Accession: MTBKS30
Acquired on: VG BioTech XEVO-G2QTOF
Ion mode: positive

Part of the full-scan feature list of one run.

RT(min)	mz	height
6.31	424.287	3.5e2
6.31	531.203	2.6e2
6.31	550.208	1.6e2
6.31	393.322	1.4e2
6.31	745.315	1.3e2
6.32	455.277	6.5e2
6.32	535.239	6.1e2
6.32	311.230	3.3e2
6.32	551.216	1.9e2
6.32	394.324	1.2e2
6.32	439.278	3.8e2
6.32	459.305	2.0e2
6.32	424.306	2.0e2
6.32	549.276	2.0e2
6.32	602.325	1.5e2
6.32	405.286	1.5e2
6.32	407.282	1.4e2
6.33	393.226	5.5e2
6.33	173.134	1.3e2
6.34	435.251	7.2e2
6.34	751.409	3.2e2
6.34	201.166	2.2e2
6.34	565.213	2.1e2
6.34	153.132	1.9e2
6.34	459.313	1.8e2
6.34	109.102	1.2e2
6.35	286.192	5.5e2
6.35	527.242	5.0e2
6.35	1015.518	4.4e2
6.35	691.368	3.7e2
6.38	533.321	2.4e2
6.38	231.054	1.8e2
6.38	648.345	1.7e2
6.38	692.385	1.7e2
6.40	525.232	4.7e2
6.42	185.081	7.0e2
6.42	139.076	6.5e2
6.42	517.274	2.3e2
6.42	113.099	1.4e2
6.42	301.210	1.3e2
